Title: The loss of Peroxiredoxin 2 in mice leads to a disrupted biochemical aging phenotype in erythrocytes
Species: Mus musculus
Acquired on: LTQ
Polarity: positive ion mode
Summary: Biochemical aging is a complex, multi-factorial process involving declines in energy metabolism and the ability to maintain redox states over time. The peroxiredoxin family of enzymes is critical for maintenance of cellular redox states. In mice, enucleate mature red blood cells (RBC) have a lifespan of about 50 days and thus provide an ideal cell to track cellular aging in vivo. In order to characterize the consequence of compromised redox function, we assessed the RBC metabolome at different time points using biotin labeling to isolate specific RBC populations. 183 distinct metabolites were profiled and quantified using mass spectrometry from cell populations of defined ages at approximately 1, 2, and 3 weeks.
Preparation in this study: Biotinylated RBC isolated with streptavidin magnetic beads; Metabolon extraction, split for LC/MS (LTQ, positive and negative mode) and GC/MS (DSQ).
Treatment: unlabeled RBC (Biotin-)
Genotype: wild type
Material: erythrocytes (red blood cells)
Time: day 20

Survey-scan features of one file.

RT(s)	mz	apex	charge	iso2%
380	171.2	4.6e4	-	-
380	114.2	4.2e4	-	-
380	383.4	4.0e4	-	-
380	192.0	3.4e4	-	-
380	228.1	2.7e4	-	-
380	806.6	1.5e4	-	-
380	344.0	1.4e4	-	-
380	215.1	2.3e4	-	-
380	214.1	2.3e4	-	-
380	274.1	2.1e4	-	-
380	248.1	1.7e4	-	-
380	405.3	1.3e4	-	-
380	578.0	7.5e3	-	-
381	385.3	3.6e4	-	-
381	364.1	1.4e4	-	-
381	227.1	2.6e4	-	-
381	393.6	2.5e4	-	-
381	314.1	1.9e4	-	-
381	398.1	1.4e4	-	-
381	266.1	1.1e4	-	-
381	468.9	1.0e4	-	-
381	381.8	9.7e3	-	-
381	438.1	6.9e3	-	-
382	400.6	3.0e4	-	-
382	340.4	2.5e4	-	-
382	333.1	1.2e4	-	-
382	378.9	1.0e4	-	-
382	361.4	8.7e3	-	-
382	245.1	4.9e4	-	-
382	278.3	4.7e4	-	-
382	262.0	3.5e4	-	-
382	162.1	3.3e4	-	-
382	323.2	3.3e4	-	-
382	299.1	3.1e4	-	-
382	218.1	2.8e4	-	-
382	286.1	2.7e4	-	-
382	244.2	2.7e4	-	-
382	190.1	2.6e4	-	-
382	313.0	2.5e4	-	-
382	216.1	2.4e4	-	-
382	235.1	2.4e4	-	-
382	310.0	2.3e4	-	-
382	258.1	2.3e4	-	-
382	242.1	2.3e4	-	-
382	329.2	2.3e4	-	-
382	526.2	2.1e4	-	-
382	335.6	2.0e4	-	-
382	406.3	1.7e4	-	-
382	277.1	1.7e4	-	-
382	390.4	1.6e4	-	-
382	321.2	1.5e4	-	-
382	318.6	1.4e4	-	-
382	276.0	1.3e4	-	-
382	435.5	1.0e4	-	-
382	374.7	7.5e3	-	-
382	501.8	6.8e3	-	-
382	486.2	6.8e3	-	-
382	442.8	6.2e3	-	-
382	295.0	3.2e4	-	-
382	368.4	2.4e4	-	-
382	241.1	2.4e4	-	-
382	327.2	1.5e4	-	-
382	374.3	1.4e4	-	-
382	393.1	1.2e4	-	-
382	351.1	8.8e3	-	-
382	364.5	8.8e3	-	-
382	380.5	6.8e3	-	-
383	309.0	3.0e4	-	-
383	297.1	2.9e4	-	-
383	285.1	2.5e4	-	-
383	272.1	2.4e4	-	-
383	154.2	1.8e4	-	-
383	315.0	1.5e4	-	-
383	334.1	8.6e3	-	-
383	259.9	3.2e4	-	-
383	253.1	1.8e4	-	-
383	319.0	1.3e4	-	-
383	358.5	9.3e3	-	-
383	379.3	8.2e3	-	-
384	370.3	2.6e4	-	-
384	353.2	1.4e4	-	-
384	413.5	1.2e4	-	-
384	535.9	7.4e3	-	-
384	415.5	1.5e4	-	-
384	527.2	9.5e3	-	-
384	351.9	6.6e3	-	-
384	349.4	6.3e3	-	-
384	425.7	2.6e4	-	-
384	321.0	7.8e3	-	-
384	540.0	7.4e3	1	-
384	446.1	7.0e3	-	-
385	170.1	5.0e4	-	-
385	410.3	2.6e4	-	-
385	287.1	2.3e4	-	-
385	133.1	2.1e4	-	-
385	238.1	1.4e4	-	-
385	485.1	6.5e3	-	-
385	183.1	5.4e4	-	-
385	217.1	5.2e4	-	-
385	148.2	4.5e4	-	-
